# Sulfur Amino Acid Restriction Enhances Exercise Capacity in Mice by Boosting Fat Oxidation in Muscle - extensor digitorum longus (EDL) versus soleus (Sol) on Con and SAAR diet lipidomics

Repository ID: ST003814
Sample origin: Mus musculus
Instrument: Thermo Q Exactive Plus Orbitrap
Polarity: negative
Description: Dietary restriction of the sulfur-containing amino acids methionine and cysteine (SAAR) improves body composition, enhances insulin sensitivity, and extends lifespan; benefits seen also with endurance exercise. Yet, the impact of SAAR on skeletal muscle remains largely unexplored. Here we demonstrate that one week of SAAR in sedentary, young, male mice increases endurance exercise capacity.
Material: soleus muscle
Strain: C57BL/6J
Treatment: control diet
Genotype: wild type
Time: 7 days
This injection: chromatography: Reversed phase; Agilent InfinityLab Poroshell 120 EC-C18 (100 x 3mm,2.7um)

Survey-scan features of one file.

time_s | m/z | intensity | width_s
1018 | 944.772 | 1.9e5 | 10
1020 | 806.597 | 1.3e6 | 10
1020 | 891.693 | 1.1e6 | 15
1020 | 749.589 | 5.0e5 | 8
1020 | 902.856 | 4.4e5 | 11
1020 | 958.791 | 4.4e5 | 10
1020 | 972.806 | 4.0e5 | 10
1020 | 449.437 | 3.8e5 | 13
1020 | 884.721 | 3.6e5 | 8
1020 | 747.479 | 3.6e5 | 18
1020 | 930.887 | 3.6e5 | 10
1020 | 916.699 | 3.1e5 | 24
1020 | 874.634 | 2.8e5 | 8
1020 | 912.768 | 1.7e5 | 8
1020 | 577.557 | 1.6e5 | 24
1020 | 551.505 | 1.6e5 | 35
1020 | 771.479 | 1.6e5 | 38
1020 | 732.636 | 1.5e5 | 7
1020 | 717.569 | 1.5e5 | 15
1021 | 664.626 | 1.1e6 | 11
1021 | 549.562 | 1.1e6 | 35
1021 | 529.463 | 7.6e5 | 8
1021 | 941.710 | 5.8e5 | 14
1021 | 860.674 | 1.9e5 | 11
1021 | 301.217 | 1.7e5 | 91
1021 | 637.542 | 1.7e5 | 14
1022 | 789.770 | 6.0e5 | 10
1022 | 707.253 | 1.9e5 | 10
1022 | 735.397 | 1.6e5 | 6
1022 | 758.960 | 1.6e5 | 11
1022 | 964.708 | 1.5e5 | 27
1024 | 804.449 | 1.0e6 | 11
1024 | 987.751 | 9.6e5 | 24
1024 | 850.633 | 3.7e5 | 10
1024 | 725.577 | 3.4e5 | 8
1024 | 791.640 | 1.7e5 | 10
1025 | 657.524 | 5.3e5 | 11
1025 | 829.802 | 4.0e5 | 13
1025 | 728.553 | 1.7e5 | 8
1025 | 745.744 | 1.6e5 | 26
